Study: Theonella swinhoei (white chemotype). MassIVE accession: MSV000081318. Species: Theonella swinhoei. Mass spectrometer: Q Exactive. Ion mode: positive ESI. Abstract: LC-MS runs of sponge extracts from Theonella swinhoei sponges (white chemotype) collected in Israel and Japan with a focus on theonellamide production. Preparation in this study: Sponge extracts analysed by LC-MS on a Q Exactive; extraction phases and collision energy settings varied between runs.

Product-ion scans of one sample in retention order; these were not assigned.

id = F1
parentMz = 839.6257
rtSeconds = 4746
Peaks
117.091   100
175.133   64
157.122   32
233.174   22
737.506   12
795.546   11
679.459   11
447.291   10
621.418   10
563.378   9
227.201   9
176.136   8
505.334   7
118.095   7
389.253   7
116.079   6
159.138   6
291.216   5

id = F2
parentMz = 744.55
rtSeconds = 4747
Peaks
233.174   100
737.502   65
299.061   58
679.458   57
621.419   56
447.292   55
505.335   49
563.377   46
389.251   35
359.028   33
355.070   31
285.009   30
496.330   29
300.062   27
738.505   26
680.461   25
291.216   24
467.307   24

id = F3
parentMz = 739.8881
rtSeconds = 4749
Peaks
737.502   100
175.133   64
299.061   43
233.175   34
157.122   24
679.460   24
621.418   22
505.334   21
447.292   21
563.376   20
359.028   19
389.251   13
344.976   11
167.055   10
680.463   10
239.095   8
300.062   8
291.216   8

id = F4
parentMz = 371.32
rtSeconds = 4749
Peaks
285.009   100
286.009   29
129.055   25
355.069   19
111.044   17
287.007   16
268.977   13
299.061   9
356.070   8
147.065   5
133.086   4
357.068   4
266.999   4
269.978   3

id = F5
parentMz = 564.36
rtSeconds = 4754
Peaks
481.817   100
425.827   92
407.816   69
413.266   38
172.094   37
443.838   26
177.112   22
463.805   15
423.832   14
414.270   13
479.821   13
389.806   11
405.822   10
301.140   9
173.079   9
403.784   8
175.133   8
482.819   6

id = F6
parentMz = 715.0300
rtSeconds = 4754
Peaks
233.174   100
227.200   91
291.216   26
679.460   23
621.417   20
505.333   19
367.268   17
563.376   16
447.293   15
234.178   14
309.226   13
251.185   12
425.310   11
389.250   9
215.164   9
349.257   9
231.159   7
713.518   7

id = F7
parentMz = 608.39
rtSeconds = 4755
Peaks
175.133   100
233.174   47
447.292   46
355.069   46
389.250   45
505.334   41
285.009   37
563.376   32
177.112   21
331.208   18
299.061   17
359.029   12
219.211   11
313.198   10
506.336   10
239.095   10
176.136   9
561.362   9

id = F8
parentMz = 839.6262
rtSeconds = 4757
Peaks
117.091   100
175.133   59
157.122   30
679.459   22
737.501   22
233.175   21
795.542   18
563.376   16
621.418   16
505.334   15
447.293   14
389.252   11
159.138   9
118.095   8
738.509   7
149.023   7
176.136   7
227.201   7

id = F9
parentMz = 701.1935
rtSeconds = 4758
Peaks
699.476   100
175.133   72
233.174   35
157.122   28
149.023   18
505.335   18
621.419   18
679.460   17
563.376   16
447.293   16
389.251   12
227.200   11
312.326   10
291.216   9
176.136   8
159.138   7
355.069   7
680.465   6

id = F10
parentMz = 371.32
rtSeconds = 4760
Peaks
285.009   100
129.055   31
286.010   24
111.044   22
355.069   20
287.007   17
268.978   13
299.061   8
356.070   8
133.086   6
147.065   6
357.067   4

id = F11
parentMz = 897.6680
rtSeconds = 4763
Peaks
175.133   100
157.122   48
233.174   36
679.460   33
795.539   29
853.584   23
621.424   23
505.335   22
737.504   20
447.291   17
389.249   14
563.376   13
176.136   12
854.588   10
796.553   7
159.138   6
583.388   5
699.982   5

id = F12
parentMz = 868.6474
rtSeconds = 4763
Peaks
175.133   100
157.122   59
233.174   39
737.499   19
679.460   17
795.545   15
853.583   15
149.023   14
505.332   12
563.375   11
159.138   11
621.416   11
176.136   9
447.291   8
367.268   8
389.249   7
291.216   7
227.200   7

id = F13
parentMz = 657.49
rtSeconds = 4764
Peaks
233.174   100
227.200   41
291.217   26
447.291   25
505.333   22
367.268   21
621.418   20
563.373   20
389.250   18
283.263   15
309.227   15
251.185   13
425.311   13
413.265   12
425.737   12
234.177   12
215.164   10
655.360   9

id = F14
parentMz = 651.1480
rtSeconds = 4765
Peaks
175.133   100
157.122   49
233.175   44
149.023   27
177.112   26
227.200   23
174.072   21
649.411   16
171.138   16
203.093   15
383.886   14
232.113   11
176.136   11
309.278   9
175.069   9
291.217   9
159.138   8
283.263   8

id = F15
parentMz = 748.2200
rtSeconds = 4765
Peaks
233.175   100
291.215   29
746.416   22
737.502   22
621.417   21
679.459   21
563.377   20
447.293   19
413.266   18
505.334   18
309.226   16
234.178   16
389.251   15
367.268   14
349.258   13
283.262   12
251.185   12
227.200   11

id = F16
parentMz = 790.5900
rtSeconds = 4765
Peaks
233.174   100
291.216   27
788.044   27
521.458   21
621.421   17
737.504   15
234.178   15
679.459   13
309.278   13
349.258   13
505.336   12
788.551   12
227.201   12
563.381   11
425.310   11
251.185   10
309.227   10
367.268   9

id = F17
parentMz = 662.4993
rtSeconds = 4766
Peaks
495.266   100
175.133   87
233.174   40
439.203   37
157.122   32
496.269   31
227.200   25
505.333   22
447.293   20
621.418   20
563.376   20
551.328   17
389.251   13
440.206   10
149.023   9
159.138   8
291.215   8
564.378   8

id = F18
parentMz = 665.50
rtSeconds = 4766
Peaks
233.175   100
495.265   64
359.028   61
505.335   37
447.292   36
227.200   35
563.374   35
621.418   34
496.270   31
389.250   30
367.268   29
663.452   29
291.216   28
309.227   25
439.201   21
425.311   20
251.185   17
234.178   16

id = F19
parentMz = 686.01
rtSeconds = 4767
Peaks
233.175   100
359.027   79
447.291   49
621.418   41
446.384   40
505.334   39
683.438   38
355.068   36
360.028   35
285.010   35
563.376   34
679.460   31
299.063   28
684.442   27
389.248   25
367.268   23
225.042   22
291.216   20

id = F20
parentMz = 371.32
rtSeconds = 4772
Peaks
285.009   100
286.010   26
129.055   26
111.044   19
355.069   18
287.007   17
268.978   12
299.061   9
356.070   7
357.068   5
147.065   5
133.086   4
266.998   4
269.978   4

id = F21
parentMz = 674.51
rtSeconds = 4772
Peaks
227.200   100
233.174   70
228.204   21
671.959   16
291.215   14
621.418   12
367.268   10
447.292   10
309.226   9
563.374   9
505.335   8
349.257   8
251.184   7
234.178   7
389.250   7
283.263   7
425.310   6
255.231   6

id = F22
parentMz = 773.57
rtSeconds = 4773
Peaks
233.174   100
771.484   38
291.216   30
737.505   27
679.462   25
383.204   24
505.335   23
563.375   23
621.419   22
447.294   21
367.267   17
251.184   16
413.265   16
309.226   15
389.251   15
738.504   13
425.309   12
215.164   12

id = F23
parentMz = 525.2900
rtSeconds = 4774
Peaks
525.287   100
422.803   18
425.827   13
420.808   9
407.817   9
481.817   8
377.805   5
426.828   4
482.818   4
443.838   3
227.200   3
149.023   3
485.812   3
408.818   3
483.817   3
395.816   2
375.812   2
523.289   2

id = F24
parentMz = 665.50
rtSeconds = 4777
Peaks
359.028   100
233.174   90
495.265   78
505.334   38
496.268   38
447.292   36
621.419   35
389.250   31
563.377   31
439.203   26
663.452   26
227.200   25
551.329   21
291.216   21
367.268   21
285.009   17
309.226   15
225.043   14

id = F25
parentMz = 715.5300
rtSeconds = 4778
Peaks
233.174   100
227.200   91
679.459   32
621.416   28
447.292   28
505.334   24
563.376   24
291.216   23
389.251   20
367.269   17
234.178   14
309.226   12
251.185   12
425.311   11
680.465   10
349.258   10
215.164   9
228.204   9

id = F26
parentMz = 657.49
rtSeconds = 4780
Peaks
233.174   100
621.416   27
563.375   27
505.333   26
447.291   24
291.216   24
227.200   22
309.226   21
389.249   19
367.269   19
251.185   14
425.309   12
234.178   11
215.164   9
349.259   9
413.268   8
622.419   7
564.378   6

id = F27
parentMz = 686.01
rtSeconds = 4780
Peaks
233.174   100
359.027   74
679.459   60
447.292   54
621.417   53
505.333   49
563.376   48
389.251   41
285.009   39
355.069   37
360.028   30
683.432   28
446.383   25
684.443   25
299.061   25
361.025   24
680.464   23
225.043   22

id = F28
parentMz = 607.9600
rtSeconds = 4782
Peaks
175.133   100
233.175   47
355.069   43
447.292   39
389.250   35
505.334   34
563.376   31
177.112   30
285.009   27
299.061   13
309.226   12
313.199   12
331.209   12
359.029   11
291.215   11
176.136   11
239.094   10
219.211   9

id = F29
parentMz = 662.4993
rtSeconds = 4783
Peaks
495.265   100
175.133   75
233.174   35
439.202   34
496.268   31
157.122   30
621.418   25
447.293   24
505.334   23
227.200   23
563.377   22
551.327   19
389.250   19
440.207   10
149.023   8
564.380   8
291.215   7
552.327   7

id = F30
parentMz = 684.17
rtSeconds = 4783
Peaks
233.175   100
359.028   78
679.459   55
355.069   50
285.009   48
621.418   47
447.293   43
505.334   41
563.376   40
360.028   29
389.251   29
299.061   26
291.216   24
225.043   23
446.383   20
681.468   19
356.070   18
223.063   17

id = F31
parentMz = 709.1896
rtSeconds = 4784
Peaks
175.133   100
227.200   47
233.174   46
157.122   43
707.486   32
149.023   15
159.138   11
174.072   11
679.459   11
291.216   11
203.093   11
176.136   10
621.417   10
228.204   10
707.151   9
563.378   9
447.292   9
505.334   8

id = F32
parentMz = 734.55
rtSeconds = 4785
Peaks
233.174   100
227.200   32
679.459   29
621.418   28
563.377   26
447.292   25
505.335   24
291.216   24
255.232   19
389.249   17
367.268   15
234.178   15
251.185   12
309.226   12
622.420   11
215.164   9
680.462   9
425.311   9

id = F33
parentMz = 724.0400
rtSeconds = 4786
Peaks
447.292   100
505.334   94
233.174   93
563.376   87
621.418   82
679.460   80
389.250   72
331.208   26
680.462   23
313.197   21
622.421   20
561.360   17
367.268   17
721.482   17
438.285   17
291.212   17
564.378   17
371.240   16

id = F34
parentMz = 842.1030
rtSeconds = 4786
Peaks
117.091   100
563.376   70
737.500   70
175.133   69
679.459   67
621.417   65
795.541   63
505.335   54
447.293   54
389.251   45
157.122   32
738.510   31
796.546   30
680.464   29
233.175   26
622.420   25
149.023   23
506.335   21

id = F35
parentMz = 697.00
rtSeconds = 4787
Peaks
447.292   100
505.334   87
233.175   75
563.376   70
389.250   67
621.418   62
679.458   53
506.339   28
331.209   24
680.463   23
313.199   22
311.293   22
448.296   22
564.380   21
622.422   21
291.216   20
619.401   16
367.269   16

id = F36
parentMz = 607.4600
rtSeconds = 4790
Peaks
175.133   100
233.174   45
285.009   41
355.070   28
447.292   28
177.112   25
505.334   22
563.377   21
359.027   19
389.250   19
217.104   12
176.136   11
309.228   10
367.269   10
291.216   10
605.390   9
299.062   9
234.178   8

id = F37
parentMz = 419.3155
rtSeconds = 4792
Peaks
149.023   100
71.086   63
85.102   35
57.071   33
150.027   10
89.060   7
121.065   6
130.159   3
72.090   3

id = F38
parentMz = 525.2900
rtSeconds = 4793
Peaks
525.287   100
425.827   11
422.803   11
420.808   8
407.816   7
481.816   6
426.829   4
443.837   3
482.817   3
377.806   3
227.200   3
149.023   3
408.818   2
483.816   2
485.811   2
523.287   2
375.811   2
427.828   2

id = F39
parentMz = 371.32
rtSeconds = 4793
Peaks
285.009   100
286.010   27
355.069   23
129.055   22
287.007   18
111.044   15
268.977   12
299.061   9
356.070   7
357.067   5
147.065   4
266.998   4
133.086   4
167.055   3
303.020   3

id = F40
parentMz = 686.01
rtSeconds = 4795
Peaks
233.175   100
359.028   63
679.460   60
447.292   58
563.377   54
621.418   53
505.334   53
389.251   44
355.070   37
285.010   32
360.028   29
291.217   29
684.445   28
680.463   27
683.431   26
299.061   23
622.422   22
467.308   21

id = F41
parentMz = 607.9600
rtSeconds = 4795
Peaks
175.133   100
355.070   76
285.009   58
233.175   44
177.112   33
447.293   30
505.334   28
359.028   27
389.250   26
299.061   23
563.378   17
356.071   16
217.104   15
239.095   11
291.217   11
225.042   10
331.208   10
367.267   10

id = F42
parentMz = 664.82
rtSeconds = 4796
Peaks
233.174   100
495.266   99
359.028   62
496.268   36
227.200   30
505.333   30
621.417   30
447.292   29
291.216   28
439.203   27
551.327   25
563.377   22
367.269   21
389.250   20
309.227   18
251.185   17
425.310   13
440.207   13

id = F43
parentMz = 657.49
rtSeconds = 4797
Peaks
233.174   100
227.200   56
425.736   34
505.336   28
655.353   28
563.378   26
291.216   26
389.250   20
425.310   20
367.269   19
441.297   18
234.178   18
447.293   17
453.728   15
336.802   9
621.415   9
309.227   9
480.716   9

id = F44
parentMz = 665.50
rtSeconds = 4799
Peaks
175.133   100
157.122   45
233.174   43
505.335   34
447.292   32
495.265   32
563.376   31
389.250   31
621.420   30
359.028   28
227.200   20
663.450   19
496.267   16
439.203   14
149.023   12
367.268   11
159.138   10
176.137   9

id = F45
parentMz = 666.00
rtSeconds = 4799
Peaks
359.028   100
447.292   95
233.174   83
389.250   74
621.418   61
505.334   60
563.376   59
495.265   40
496.270   26
331.209   22
367.269   20
227.200   20
663.454   20
291.216   19
313.198   18
503.319   16
360.028   16
448.297   16

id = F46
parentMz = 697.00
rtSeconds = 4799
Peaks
233.174   100
447.292   82
505.333   75
389.250   66
563.377   65
621.418   60
679.460   53
331.209   32
367.269   22
291.217   22
680.464   21
311.294   20
313.197   19
622.421   16
448.295   15
234.178   15
506.338   15
390.253   15

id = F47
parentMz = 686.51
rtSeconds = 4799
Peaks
233.174   100
359.028   100
684.438   59
355.070   49
285.009   46
360.029   40
679.460   36
621.418   36
361.025   35
299.061   34
447.294   33
684.604   26
505.334   25
356.070   23
225.042   23
367.267   22
389.249   21
291.216   21

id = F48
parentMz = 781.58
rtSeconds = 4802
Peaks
233.174   100
291.215   29
367.268   25
309.227   19
425.311   19
737.503   18
563.374   18
679.462   18
621.419   17
251.185   15
393.295   15
447.295   15
234.178   13
389.249   12
255.231   12
215.164   12
227.200   12
509.454   11

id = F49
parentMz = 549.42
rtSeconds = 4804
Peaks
175.133   100
157.122   44
233.174   44
219.211   36
221.960   24
266.959   24
305.138   23
237.221   21
265.962   20
547.346   20
389.251   18
447.291   15
413.265   14
422.804   14
239.971   13
495.834   12
177.112   12
157.084   11

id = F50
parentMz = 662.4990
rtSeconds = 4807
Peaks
495.265   100
175.133   81
233.174   39
439.203   38
157.122   34
496.268   32
227.200   21
563.376   21
505.334   21
447.292   20
621.418   20
551.328   18
389.250   14
440.207   9
149.023   9
291.215   7
159.138   7
622.422   7

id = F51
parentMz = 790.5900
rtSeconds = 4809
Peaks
233.175   100
291.216   26
788.046   19
234.177   14
367.270   14
737.502   12
349.259   12
679.460   11
521.462   11
621.418   10
227.200   10
309.278   9
563.375   9
251.184   9
537.487   8
283.262   8
425.310   8
407.300   8

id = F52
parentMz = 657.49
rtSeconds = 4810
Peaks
233.175   100
227.200   35
291.216   23
505.334   18
621.414   18
563.377   18
367.268   16
447.292   16
251.184   15
309.227   14
389.250   12
413.267   12
234.178   11
215.165   11
425.735   9
283.262   8
441.297   8
309.279   7

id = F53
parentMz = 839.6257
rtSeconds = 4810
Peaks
117.091   100
175.133   61
157.122   29
233.175   25
737.497   12
679.462   12
795.541   11
621.420   10
227.200   9
505.336   9
447.293   9
563.378   8
118.095   8
159.138   7
176.137   7
389.250   6
116.079   5
291.216   5

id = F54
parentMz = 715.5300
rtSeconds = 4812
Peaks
227.200   100
233.175   76
563.377   21
291.216   20
505.334   19
679.460   16
447.294   16
309.227   14
228.204   14
367.268   14
621.418   13
713.511   13
389.248   13
251.185   11
425.310   11
540.647   8
680.462   8
215.164   8

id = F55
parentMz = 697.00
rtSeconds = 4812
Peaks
233.175   100
447.292   92
505.334   75
563.376   68
389.251   68
621.419   60
679.458   60
313.199   28
622.421   27
506.338   25
331.209   25
291.216   24
680.463   21
564.379   21
371.240   21
413.267   19
311.294   19
390.253   18

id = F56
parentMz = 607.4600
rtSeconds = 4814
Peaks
175.133   100
233.174   44
505.335   30
447.292   29
177.112   27
389.250   26
563.378   25
217.105   17
355.070   17
285.009   14
605.388   13
291.216   12
313.197   11
367.269   11
176.136   9
251.185   9
219.210   9
309.226   8

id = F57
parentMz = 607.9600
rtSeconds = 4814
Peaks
175.133   100
355.069   57
233.174   47
285.009   46
177.112   36
299.060   21
447.293   20
359.028   18
389.252   17
505.333   16
239.094   16
563.375   15
176.136   14
426.796   13
367.268   12
225.042   11
237.221   10
219.211   10

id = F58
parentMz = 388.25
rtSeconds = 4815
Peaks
133.086   100
129.055   53
111.044   29
177.112   28
285.009   25
355.070   24
147.065   14
356.070   9
286.009   8
134.089   8
299.061   8
371.227   7
223.063   6
357.069   6
225.043   5
287.007   4
130.058   4
327.201   3

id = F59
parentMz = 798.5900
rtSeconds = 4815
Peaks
796.547   100
167.034   75
175.133   63
233.174   35
737.500   26
795.545   23
679.458   23
447.292   20
621.418   19
563.378   19
505.336   16
227.200   15
389.251   12
291.215   9
680.463   7
523.469   7
168.037   7
176.136   6

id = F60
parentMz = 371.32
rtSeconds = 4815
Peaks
285.009   100
286.009   28
129.055   25
355.070   21
111.044   18
287.007   17
268.978   13
299.061   9
356.070   8
357.067   5
147.065   5
133.086   5
266.999   3

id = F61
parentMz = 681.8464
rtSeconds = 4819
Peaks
679.460   100
495.265   66
175.133   59
233.174   34
551.328   30
496.269   30
621.418   26
563.376   25
505.334   24
447.292   23
157.122   23
359.028   19
389.250   15
439.203   15
552.331   14
285.009   14
355.069   11
149.023   11

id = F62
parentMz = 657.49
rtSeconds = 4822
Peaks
233.174   100
227.200   89
425.734   65
453.727   42
291.216   26
426.738   25
447.292   24
563.378   23
228.203   23
389.249   22
621.421   22
505.332   20
367.268   14
313.272   14
423.739   13
318.791   13
469.722   12
655.355   12

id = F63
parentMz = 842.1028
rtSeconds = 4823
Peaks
117.091   100
175.133   63
563.376   46
505.334   45
795.542   43
621.414   42
737.504   40
679.461   40
447.291   34
149.023   31
389.250   29
157.122   27
233.174   18
738.502   17
564.381   17
680.460   16
506.333   16
448.296   14

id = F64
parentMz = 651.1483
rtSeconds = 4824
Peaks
175.133   100
233.174   51
157.122   44
149.023   24
177.112   14
227.200   14
174.072   12
176.136   11
159.138   10
171.138   9
234.178   9
291.217   9
649.433   9
251.184   9
359.026   8
309.278   8
232.113   8
263.081   8

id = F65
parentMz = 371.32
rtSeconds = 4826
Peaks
285.009   100
129.055   32
286.009   28
111.044   23
355.069   20
287.007   17
268.977   13
299.061   8
356.070   8
147.065   6
133.086   6
357.068   5
303.020   3

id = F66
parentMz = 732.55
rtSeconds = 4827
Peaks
233.175   100
730.003   55
730.504   38
291.216   24
621.418   21
679.458   21
447.290   19
505.334   18
563.379   17
234.177   15
389.249   13
367.268   11
731.001   10
309.227   9
251.185   9
425.310   8
331.207   8
283.263   8

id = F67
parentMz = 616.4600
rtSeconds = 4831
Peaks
614.342   100
175.133   93
233.174   40
227.201   17
613.919   14
579.536   14
313.272   11
413.265   11
291.216   10
341.304   9
283.261   8
176.136   7
251.184   7
580.536   7
563.375   7
381.798   6
174.071   6
172.094   6

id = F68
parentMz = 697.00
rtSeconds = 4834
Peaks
447.292   100
505.334   93
389.250   91
563.376   91
233.174   83
621.418   69
679.459   60
331.208   31
506.336   28
313.198   26
564.379   26
448.295   26
680.464   24
622.420   22
311.294   22
291.216   21
371.241   19
561.360   19

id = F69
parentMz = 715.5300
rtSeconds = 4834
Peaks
233.174   100
227.200   94
291.216   25
621.417   23
505.333   20
679.460   19
563.374   19
447.293   19
367.269   15
389.250   15
234.177   13
228.204   12
251.185   12
309.228   12
425.312   10
283.262   9
215.163   9
349.257   8

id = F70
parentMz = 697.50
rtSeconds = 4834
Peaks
447.292   100
505.334   90
389.250   84
563.376   80
621.417   78
233.174   65
679.460   60
331.208   32
622.421   29
313.198   26
506.338   25
448.296   25
564.378   25
680.461   21
413.266   20
390.254   19
677.445   16
371.240   15

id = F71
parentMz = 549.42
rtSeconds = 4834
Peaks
175.133   100
157.122   43
233.174   39
265.961   36
219.210   29
221.960   27
266.959   27
447.292   27
495.834   26
389.251   23
305.138   22
237.221   20
547.353   19
505.333   19
422.803   16
239.971   14
413.266   13
477.824   13

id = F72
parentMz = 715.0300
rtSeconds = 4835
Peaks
233.175   100
227.200   56
291.216   28
367.269   20
679.459   19
447.293   17
505.334   15
621.418   15
234.178   14
309.225   14
563.377   13
389.252   12
425.311   12
215.164   11
251.185   11
349.257   10
231.159   8
680.462   8

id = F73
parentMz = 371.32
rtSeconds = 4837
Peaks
285.009   100
286.009   28
129.055   21
355.069   20
287.007   16
111.044   15
268.977   13
299.061   8
356.069   7
357.068   5
147.065   4
266.998   3
133.086   3
303.019   3

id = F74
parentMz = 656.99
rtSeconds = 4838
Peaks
233.175   100
227.200   47
291.217   27
655.356   18
309.226   16
367.267   16
447.291   14
563.375   14
234.177   13
251.185   12
425.311   12
283.263   12
215.164   11
621.418   11
232.113   10
497.382   9
369.351   9
311.293   9
